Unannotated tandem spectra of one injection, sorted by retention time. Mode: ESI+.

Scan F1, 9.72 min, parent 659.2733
169.0262(1000) 437.0978(839) 335.2542(822) 203.0247(720) 583.2622(712) 116.0506(678) 503.2449(670) 182.9857(661)

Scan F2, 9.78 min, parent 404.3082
120.0790(1000) 166.0851(376) 121.0656(103) 121.0824(85) 103.0502(58) 167.0856(50) 109.0952(41) 135.9686(40) 149.0554(36) 118.9653(36) 107.0486(34) 247.9137(34) 145.1040(32) 375.9704(32)

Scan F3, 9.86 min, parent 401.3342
137.0582(1000) 177.0904(401) 191.1066(183) 163.0750(147) 115.9613(78) 138.0611(77) 109.0635(67) 117.9576(61) 149.0967(49) 178.0886(37) 116.9691(34)

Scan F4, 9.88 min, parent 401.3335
137.0584(1000) 177.0903(354) 191.1052(118) 163.0743(115) 138.0613(102) 109.0630(72) 178.0919(36) 151.0740(31)

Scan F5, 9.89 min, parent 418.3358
177.0899(1000) 400.3307(741) 137.0580(728) 138.0656(356) 401.3357(235) 136.0512(195) 178.0938(129) 175.0730(103) 191.1040(97) 150.0655(96) 163.0770(89) 192.1143(72) 151.0707(44) 217.1216(42)

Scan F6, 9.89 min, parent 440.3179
158.0321(1000) 305.2806(353) 199.0699(177) 159.0371(92) 306.2816(89) 160.0478(81) 200.0765(78) 137.0573(77) 190.9978(60) 185.0923(52) 183.0281(46) 121.1004(40) 339.2331(39) 156.0587(34)

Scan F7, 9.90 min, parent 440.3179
158.0334(1000) 305.2803(699) 199.0714(218) 160.0486(172) 159.0378(134) 306.2851(133) 425.3029(61) 438.1925(55) 422.3213(46) 237.1090(41) 137.0554(37) 187.0099(36) 209.0787(32)

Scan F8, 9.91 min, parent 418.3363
177.0898(1000) 400.3322(877) 137.0581(742) 138.0655(373) 136.0507(324) 401.3365(274) 150.0657(144) 178.0931(139) 163.0733(104) 175.0741(92) 191.1050(79) 161.0578(63) 151.0742(61) 192.1124(60)

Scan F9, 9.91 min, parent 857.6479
441.3317(1000) 440.3250(909) 442.3364(174)

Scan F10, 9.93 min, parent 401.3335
137.0584(1000) 177.0904(319) 163.0746(119) 191.1064(111) 138.0627(81) 109.0631(62) 151.0733(39) 149.0957(34) 178.0933(33)

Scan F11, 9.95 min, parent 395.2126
174.9892(1000) 189.0045(932) 176.9845(431) 177.0047(368) 173.0107(359) 170.9942(340) 185.0116(321) 145.0143(285) 157.0139(271) 199.0239(253) 181.0519(247) 167.0368(229) 191.0010(225) 203.0213(215)

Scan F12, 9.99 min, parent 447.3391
151.0741(1000) 191.1046(337) 165.0882(291) 152.0790(112) 177.0913(93) 205.1219(91) 189.0881(72) 175.1106(67) 137.0942(61) 400.3382(54) 150.0673(54) 203.1060(47) 149.0946(46) 189.1234(44)

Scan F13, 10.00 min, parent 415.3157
253.1947(1000) 271.2045(950) 157.1018(378) 254.1988(323) 147.1166(241) 133.1009(196) 107.0873(177) 159.1160(140) 171.1166(132) 272.2046(128) 197.1309(125) 175.1094(122) 163.1113(115) 225.1585(110)

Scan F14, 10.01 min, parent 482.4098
187.0358(1000) 121.1023(833) 193.0757(704) 167.1015(621) 169.0244(583)

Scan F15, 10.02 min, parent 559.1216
357.0715(1000) 557.4109(702) 207.0309(684) 557.3809(677) 287.0043(627) 307.1035(627) 279.1202(595) 224.0650(544) 301.0539(538) 97.0650(525) 373.1353(519) 285.0082(487) 317.1976(487)

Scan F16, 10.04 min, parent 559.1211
357.0702(1000) 223.0644(689) 225.0465(544) 226.0450(537) 301.0558(494) 358.0664(429) 287.0120(424) 300.0617(422) 285.0091(420) 227.0471(382) 355.0662(315) 207.0333(256) 224.0636(229) 359.0622(225)

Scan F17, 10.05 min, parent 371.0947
285.0103(1000) 268.9801(430) 266.9990(429) 299.0602(370) 286.0098(240) 283.0295(209) 281.0487(180) 267.9997(147) 287.0091(122) 303.0267(116) 250.9724(102) 225.0406(94) 149.0438(93) 300.0592(91)

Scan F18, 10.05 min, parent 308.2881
252.2302(1000) 154.1238(457) 184.2051(455) 253.2359(455) 95.0826(374) 236.8795(370) 112.0770(291) 218.8682(281) 182.1513(264) 109.0967(245) 123.0782(231) 111.1178(229) 235.1989(225) 154.1009(218)

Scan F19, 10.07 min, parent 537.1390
285.0092(1000) 225.0425(691) 299.0607(672) 355.0704(672) 223.0639(630) 535.2684(605) 356.0721(345) 286.0092(269) 266.9985(245) 357.0693(244) 300.0624(242) 226.0434(204) 224.0659(164) 281.0517(150)

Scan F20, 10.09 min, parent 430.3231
120.0788(1000) 166.0841(231) 121.0831(132) 167.0920(59) 131.0463(58) 103.0507(46) 93.0665(41) 165.0899(41) 149.0918(30)

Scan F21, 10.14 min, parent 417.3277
273.2207(1000) 161.1317(933) 255.2090(601) 177.0882(401) 137.0584(221) 159.1139(166) 162.1348(150) 147.1171(139) 191.1040(107) 274.2266(107) 256.2157(97) 121.0655(94) 151.0754(91) 131.0834(89)

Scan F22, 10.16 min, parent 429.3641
149.0947(1000) 165.0910(212) 120.0781(131) 427.3430(101) 189.1236(88) 150.0993(79) 205.1195(61) 135.1171(60) 133.0995(58) 166.0836(57) 151.0729(48) 189.1626(42) 175.1131(41) 95.0850(40)

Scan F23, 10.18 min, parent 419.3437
137.0585(1000) 177.0905(876) 191.1058(276) 163.0753(204) 138.0632(118) 255.2107(103) 178.0934(80) 161.1312(74) 273.2211(73) 136.0493(54) 149.0966(51) 109.0639(51) 192.1095(45) 400.3363(33)

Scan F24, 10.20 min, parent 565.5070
265.2513(1000) 247.2423(593) 135.1152(396) 149.1322(310) 248.2460(239) 163.1461(215) 266.2561(212) 109.1001(208) 139.1093(184) 121.0975(179) 177.1637(178) 191.1804(176) 111.0790(146) 97.0995(131)

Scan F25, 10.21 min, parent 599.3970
155.1062(1000) 113.0945(554) 97.0640(167) 339.2236(126) 156.1075(101) 137.0929(82) 596.5571(63) 95.0853(57) 223.1293(35) 135.0810(31)

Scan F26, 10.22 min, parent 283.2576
107.0836(1000) 121.1004(777) 93.0688(526) 109.0989(520) 135.1151(480) 95.0833(459) 91.0502(381) 97.0624(359) 149.1327(325) 102.0904(229) 163.1475(220) 139.1080(219) 111.0794(177) 116.1061(170)

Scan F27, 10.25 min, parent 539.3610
395.2567(1000) 396.2555(177) 536.2712(157) 256.2611(147) 537.2845(134) 537.4101(102) 311.2961(85) 400.1883(77) 257.0462(65) 497.2837(63) 284.2913(63) 283.2638(62) 223.0568(42) 257.2696(42)

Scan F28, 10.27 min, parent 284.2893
284.2928(1000) 107.0841(117) 121.1007(101) 149.1328(92) 93.0690(85) 95.0841(75) 135.1198(57) 108.0857(56) 102.0891(56) 191.1780(41) 163.1465(41) 81.0651(37) 97.0661(37) 109.0991(37)

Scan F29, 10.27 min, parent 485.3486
483.3419(1000) 483.3799(558) 209.0784(289) 482.3740(234) 283.2619(207) 467.3494(182) 223.0909(151) 268.9245(151) 123.0416(145) 183.9777(142) 237.1121(140) 91.0554(138) 295.1479(125) 195.1030(118)

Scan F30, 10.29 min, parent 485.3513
485.3581(1000) 483.3427(424) 482.3640(93) 203.0669(61) 339.2266(58) 223.0914(44) 295.1079(44) 197.0833(41) 209.0761(38) 123.0329(36) 302.9399(35) 263.1671(34) 107.0863(33) 85.0280(33)

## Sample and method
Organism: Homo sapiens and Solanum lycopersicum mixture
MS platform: maXis
Sample: serum percent: 50; material: mixture of human serum (NIST SRM 1950), human fecal extracts and tomato seedling extract; extract: 70/30 methanol/water, SPE Oasis HLB
Data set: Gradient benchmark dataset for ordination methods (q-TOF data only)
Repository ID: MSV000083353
